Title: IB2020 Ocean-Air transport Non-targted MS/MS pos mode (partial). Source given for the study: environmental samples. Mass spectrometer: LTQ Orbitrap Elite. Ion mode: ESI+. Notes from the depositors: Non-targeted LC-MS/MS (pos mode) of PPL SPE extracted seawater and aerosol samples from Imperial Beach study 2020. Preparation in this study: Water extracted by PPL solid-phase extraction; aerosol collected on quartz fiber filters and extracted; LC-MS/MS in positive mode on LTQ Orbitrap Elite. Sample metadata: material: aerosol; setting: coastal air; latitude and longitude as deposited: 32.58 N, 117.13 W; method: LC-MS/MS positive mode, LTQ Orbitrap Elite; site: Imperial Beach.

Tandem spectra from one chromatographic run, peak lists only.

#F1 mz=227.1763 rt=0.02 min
53.9882 12
67.9612 12
100.1115 565
108.9833 14
117.1381 16
126.0754 15
145.1321 13
160.9068 13
209.1643 422
227.1747 999

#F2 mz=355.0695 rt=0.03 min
73.0470 116
87.1236 56
91.0569 999
114.0732 79
268.9791 255
285.0088 694
286.9883 153
303.0183 378
305.0032 55
355.0686 660

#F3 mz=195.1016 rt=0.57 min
83.0756 32
131.1756 33
140.9712 192
177.0903 35
195.0988 999

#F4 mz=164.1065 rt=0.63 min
140.0615 22
164.1064 999

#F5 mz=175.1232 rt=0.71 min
119.0845 13
133.1000 14
133.9257 14
147.0428 13
147.0800 25
147.1160 11
151.9371 169
169.0637 9
169.9488 21
175.1224 999

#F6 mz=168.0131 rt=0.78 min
116.9658 24
130.9815 148
140.0815 46
144.9971 999
153.9966 33
168.0122 74

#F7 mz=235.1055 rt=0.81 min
111.0531 165
113.9629 52
131.9738 64
151.0384 470
175.1117 24
211.9310 24
217.0853 26
217.1224 25
217.1583 26
235.1063 999

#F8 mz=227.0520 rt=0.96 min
100.1116 408
117.1382 11
201.0226 18
209.0426 16
209.0931 22
209.1645 260
227.0521 999

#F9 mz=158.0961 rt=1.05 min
97.0070 39
106.9914 39
112.0750 5
125.0020 195
130.0072 7
148.0178 9
158.0958 999

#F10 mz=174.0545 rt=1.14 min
120.0233 8
174.0545 999

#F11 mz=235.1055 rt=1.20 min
111.0530 132
151.0384 375
161.1076 14
175.0757 12
189.1270 14
193.1213 13
217.0128 26
217.1013 22
217.1592 18
235.1057 999

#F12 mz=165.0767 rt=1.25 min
119.0850 19
123.0436 9
123.0798 14
137.0226 9
137.0458 8
137.0592 13
137.0955 19
147.0438 8
147.0802 19
165.0775 999

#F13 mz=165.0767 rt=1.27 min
109.0642 6
119.0851 13
123.0434 6
123.0802 11
137.0237 7
137.0595 14
137.0960 15
141.9775 6
147.0791 15
165.0776 999

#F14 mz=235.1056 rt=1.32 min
111.0531 132
131.9743 13
151.0385 405
175.1116 14
175.1476 12
189.0910 14
217.0130 36
217.0995 22
217.1572 25
235.1061 999

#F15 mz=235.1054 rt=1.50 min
111.0530 143
136.0749 12
151.0383 416
175.1110 15
189.1267 12
217.0126 41
217.0998 29
217.1224 18
217.1565 25
235.1059 999

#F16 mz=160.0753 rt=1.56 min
160.0749 999
160.0861 391
160.1105 141

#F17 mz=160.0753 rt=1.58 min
160.0757 999
160.0866 299
160.1104 117

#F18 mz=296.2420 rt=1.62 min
85.1003 51
102.1271 999
112.9296 38
175.0022 54
229.0115 38
236.0885 41
250.1055 62
273.0016 110
278.0994 152
278.1382 149

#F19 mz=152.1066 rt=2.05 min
124.0755 6
152.1065 999

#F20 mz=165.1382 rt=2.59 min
119.0851 21
123.0800 15
137.0593 11
137.0957 18
147.0801 17
165.1380 999

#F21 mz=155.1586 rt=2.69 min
91.0538 157
92.0600 274
109.0645 17
121.0976 725
155.1586 999

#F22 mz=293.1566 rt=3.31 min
105.0330 32
153.1098 17
171.1202 834
172.1237 38
275.1464 52
293.1567 999

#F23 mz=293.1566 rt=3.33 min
105.0330 33
153.1098 17
171.1202 821
172.1236 39
275.1463 50
293.1566 999

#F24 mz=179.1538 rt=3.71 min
178.0647 25
179.0367 23
179.0590 140
179.0721 128
179.0843 42
179.1537 999

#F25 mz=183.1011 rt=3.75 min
182.0959 41
183.0437 37
183.0683 281
183.0908 999
183.1851 877

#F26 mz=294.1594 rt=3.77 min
240.1492 5
294.1594 999

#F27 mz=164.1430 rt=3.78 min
136.0469 10
140.0616 15
164.1428 999

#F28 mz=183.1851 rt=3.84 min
182.0600 10
182.0960 65
183.0460 12
183.0680 125
183.0905 365
183.1850 999

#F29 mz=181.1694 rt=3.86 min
180.0808 7
181.0740 149
181.0865 70
181.1695 999

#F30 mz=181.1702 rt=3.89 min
181.0727 509
181.0851 315
181.1693 999
